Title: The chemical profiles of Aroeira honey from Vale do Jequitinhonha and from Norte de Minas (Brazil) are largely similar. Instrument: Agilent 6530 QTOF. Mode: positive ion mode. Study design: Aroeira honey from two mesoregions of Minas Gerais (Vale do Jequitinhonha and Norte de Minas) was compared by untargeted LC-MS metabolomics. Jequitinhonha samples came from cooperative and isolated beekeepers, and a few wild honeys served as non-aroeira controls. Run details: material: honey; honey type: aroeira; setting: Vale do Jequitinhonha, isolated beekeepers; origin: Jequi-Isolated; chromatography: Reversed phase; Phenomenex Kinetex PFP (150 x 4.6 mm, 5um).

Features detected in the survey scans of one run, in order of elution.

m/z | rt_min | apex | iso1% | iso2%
166.088 | 8.71 | 1.0e3 | - | -
373.184 | 8.71 | 1.3e3 | - | -
179.069 | 8.71 | 1.0e3 | - | -
158.060 | 8.72 | 2.5e3 | 14 | -
170.995 | 8.72 | 1.0e3 | - | -
152.980 | 8.72 | 1.0e3 | - | -
204.890 | 8.72 | 8.8e2 | - | -
271.108 | 8.74 | 1.6e3 | - | -
347.122 | 8.74 | 1.5e3 | - | -
211.090 | 8.74 | 1.3e3 | - | -
186.149 | 8.74 | 1.2e3 | - | -
225.111 | 8.74 | 9.5e2 | - | -
154.973 | 8.74 | 8.8e2 | - | -
126.969 | 8.75 | 1.0e3 | - | -
414.273 | 8.76 | 1.0e3 | - | -
273.183 | 8.76 | 9.0e2 | - | -
175.917 | 8.76 | 8.8e2 | - | -
263.140 | 8.77 | 1.8e3 | - | -
127.037 | 8.77 | 9.9e2 | - | -
121.100 | 8.77 | 9.6e2 | - | -
499.142 | 8.77 | 2.5e3 | - | -
376.101 | 8.77 | 1.2e3 | - | -
265.024 | 8.77 | 1.1e3 | - | -
313.122 | 8.77 | 9.4e2 | - | -
355.072 | 8.77 | 8.9e2 | - | -
158.154 | 8.77 | 8.3e2 | - | -
266.130 | 8.78 | 2.0e3 | - | -
109.074 | 8.78 | 1.1e3 | - | -
217.108 | 8.78 | 1.0e3 | - | -
216.978 | 8.78 | 9.5e2 | - | -
345.043 | 8.79 | 1.5e3 | - | -
391.285 | 8.79 | 1.2e3 | - | -
223.066 | 8.79 | 1.1e3 | - | -
138.964 | 8.79 | 1.1e3 | - | -
169.122 | 8.80 | 8.7e2 | - | -
154.977 | 8.80 | 8.4e2 | - | -
228.128 | 8.82 | 2.6e3 | - | -
356.152 | 8.82 | 1.5e3 | - | -
376.196 | 8.82 | 1.3e3 | - | -
123.116 | 8.82 | 1.1e3 | - | -
351.093 | 8.82 | 8.9e2 | - | -
209.116 | 8.82 | 1.4e3 | - | -
211.145 | 8.82 | 1.1e3 | - | -
175.920 | 8.82 | 9.2e2 | - | -
116.933 | 8.83 | 9.9e2 | - | -
347.085 | 8.84 | 1.5e3 | - | -
210.986 | 8.84 | 9.5e2 | - | -
238.980 | 8.85 | 1.4e3 | - | -
159.042 | 8.85 | 1.2e3 | - | -
345.046 | 8.85 | 9.9e2 | - | -
116.071 | 8.85 | 9.1e2 | - | -
184.030 | 8.86 | 1.4e3 | - | -
254.951 | 8.86 | 1.4e3 | - | -
223.001 | 8.86 | 1.2e3 | - | -
216.981 | 8.86 | 1.1e3 | - | -
291.135 | 8.86 | 9.9e2 | - | -
313.178 | 8.86 | 9.4e2 | - | -
133.065 | 8.86 | 8.7e2 | - | -
107.049 | 8.86 | 8.2e2 | - | -
300.979 | 8.87 | 2.5e3 | - | -
943.990 | 8.87 | 1.1e3 | - | -
585.130 | 8.87 | 1.0e3 | - | -
119.051 | 8.87 | 1.0e3 | - | -
399.128 | 8.87 | 9.7e2 | - | -
311.142 | 8.87 | 8.9e2 | - | -
120.908 | 8.87 | 8.4e2 | - | -
240.973 | 8.87 | 8.4e2 | - | -
102.006 | 8.87 | 2.7e3 | - | -
208.990 | 8.87 | 2.2e3 | - | -
297.241 | 8.87 | 1.9e3 | - | -
118.981 | 8.87 | 1.8e3 | - | -
236.984 | 8.87 | 1.7e3 | - | -
170.031 | 8.87 | 1.4e3 | - | -
207.032 | 8.87 | 1.3e3 | - | -
147.983 | 8.87 | 1.1e3 | - | -
373.182 | 8.87 | 1.1e3 | - | -
225.033 | 8.87 | 1.1e3 | - | -
223.003 | 8.87 | 1.0e3 | - | -
234.030 | 8.87 | 1.0e3 | - | -
253.031 | 8.87 | 9.9e2 | - | -
225.000 | 8.87 | 9.4e2 | - | -
369.080 | 8.87 | 8.8e2 | - | -
499.144 | 8.88 | 2.7e3 | 33 | -
329.173 | 8.88 | 2.2e3 | 25 | -
135.044 | 8.88 | 1.9e3 | - | -
264.981 | 8.88 | 1.8e3 | - | -
126.968 | 8.88 | 1.3e3 | - | -
425.053 | 8.88 | 1.3e3 | - | -
152.982 | 8.88 | 1.2e3 | - | -
245.079 | 8.88 | 1.1e3 | - | -
114.064 | 8.88 | 8.4e2 | - | -
455.149 | 8.89 | 1.0e3 | - | -
119.048 | 8.89 | 9.1e2 | - | -
241.099 | 8.89 | 8.9e2 | - | -
143.071 | 8.90 | 1.2e3 | - | -
130.066 | 8.91 | 2.8e3 | - | -
207.034 | 8.91 | 1.4e3 | - | -
285.122 | 8.91 | 1.4e3 | - | -
175.123 | 8.91 | 1.4e3 | - | -
115.055 | 8.91 | 1.2e3 | - | -
193.931 | 8.91 | 1.0e3 | - | -
158.155 | 8.92 | 1.1e3 | - | -
275.143 | 8.92 | 9.6e2 | - | -
150.113 | 8.93 | 1.5e3 | - | -
347.122 | 8.93 | 1.4e3 | - | -
201.124 | 8.93 | 9.8e2 | - | -
127.038 | 8.93 | 9.8e2 | - | -
299.104 | 8.95 | 2.1e3 | 27 | -
233.140 | 8.95 | 1.2e3 | - | -
293.103 | 8.95 | 1.1e3 | - | -
327.202 | 8.96 | 2.8e3 | 20 | -
365.159 | 8.96 | 1.2e3 | - | -
130.030 | 8.96 | 9.9e2 | - | -
267.062 | 8.96 | 9.8e2 | - | -
128.050 | 8.98 | 2.0e3 | - | -
104.049 | 8.98 | 1.6e3 | - | -
126.950 | 8.98 | 9.3e2 | - | -
261.044 | 8.98 | 8.2e2 | - | -
117.058 | 8.98 | 2.9e3 | - | -
118.066 | 8.98 | 2.9e3 | - | -
273.101 | 8.99 | 2.9e3 | - | -
384.158 | 8.99 | 1.8e3 | - | -
195.158 | 8.99 | 1.0e3 | - | -
223.065 | 8.99 | 8.8e2 | - | -
135.117 | 9.00 | 1.8e3 | - | -
334.105 | 9.00 | 1.5e3 | - | -
303.106 | 9.01 | 2.6e3 | - | -
245.137 | 9.01 | 2.4e3 | - | -
221.119 | 9.01 | 1.3e3 | - | -
128.146 | 9.01 | 8.7e2 | - | -
336.109 | 9.02 | 9.5e2 | - | -
209.116 | 9.03 | 2.6e3 | - | -
382.148 | 9.03 | 1.6e3 | - | -
215.129 | 9.03 | 8.3e2 | - | -
140.957 | 9.04 | 1.1e3 | - | -
225.109 | 9.04 | 1.9e3 | - | -
347.126 | 9.04 | 1.3e3 | - | -
123.116 | 9.04 | 1.2e3 | - | -
257.131 | 9.04 | 9.8e2 | - | -
127.038 | 9.04 | 9.0e2 | - | -
363.165 | 9.05 | 3.0e3 | - | -
149.059 | 9.05 | 1.6e3 | - | -
263.139 | 9.05 | 1.2e3 | - | -
105.034 | 9.06 | 1.3e3 | - | -
391.284 | 9.06 | 1.1e3 | - | -
299.103 | 9.07 | 2.0e3 | 24 | -
231.078 | 9.07 | 1.1e3 | - | -
299.066 | 9.07 | 1.1e3 | - | -
158.154 | 9.07 | 8.3e2 | - | -
275.145 | 9.08 | 2.9e3 | - | -
234.150 | 9.08 | 1.3e3 | - | -
284.105 | 9.08 | 1.2e3 | - | -
158.060 | 9.08 | 1.1e3 | - | -
446.796 | 9.08 | 1.0e3 | - | -
154.975 | 9.08 | 9.0e2 | - | -
313.179 | 9.08 | 8.4e2 | - | -
275.149 | 9.09 | 2.4e3 | - | -
273.185 | 9.09 | 1.3e3 | - | -
363.112 | 9.09 | 1.0e3 | - | -
181.017 | 9.09 | 9.5e2 | - | -
924.016 | 9.09 | 8.6e2 | - | -
111.044 | 9.09 | 1.1e3 | - | -
313.175 | 9.09 | 1.1e3 | - | -
127.072 | 9.09 | 1.0e3 | - | -
245.079 | 9.09 | 1.0e3 | - | -
255.270 | 9.09 | 9.0e2 | - | -
284.110 | 9.09 | 8.7e2 | - | -
149.096 | 9.10 | 1.1e3 | - | -
307.111 | 9.10 | 8.6e2 | - | -
133.065 | 9.10 | 8.6e2 | - | -
215.126 | 9.11 | 1.6e3 | - | -
267.121 | 9.11 | 1.3e3 | - | -
329.173 | 9.12 | 2.0e3 | - | -
179.071 | 9.12 | 1.7e3 | - | -
161.060 | 9.12 | 1.4e3 | - | -
349.099 | 9.12 | 1.2e3 | - | -
279.160 | 9.12 | 1.1e3 | - | -
216.981 | 9.12 | 1.1e3 | - | -
144.101 | 9.12 | 1.0e3 | - | -
175.920 | 9.12 | 9.3e2 | - | -
372.159 | 9.12 | 8.8e2 | - | -
455.153 | 9.13 | 1.6e3 | - | -
217.105 | 9.13 | 1.4e3 | - | -
186.151 | 9.13 | 1.3e3 | - | -
382.145 | 9.13 | 1.2e3 | - | -
279.163 | 9.13 | 1.1e3 | - | -
234.151 | 9.13 | 1.1e3 | - | -
188.071 | 9.13 | 1.1e3 | - | -
120.906 | 9.13 | 9.4e2 | - | -
125.061 | 9.13 | 9.1e2 | - | -
311.136 | 9.13 | 8.6e2 | - | -
113.060 | 9.13 | 8.5e2 | - | -
136.114 | 9.14 | 1.2e3 | - | -
309.122 | 9.14 | 1.9e3 | - | -
377.143 | 9.14 | 1.4e3 | - | -
223.098 | 9.14 | 1.1e3 | - | -
313.119 | 9.14 | 9.3e2 | - | -
261.130 | 9.15 | 1.6e3 | - | -
122.055 | 9.15 | 1.1e3 | - | -
309.127 | 9.16 | 2.3e3 | - | -
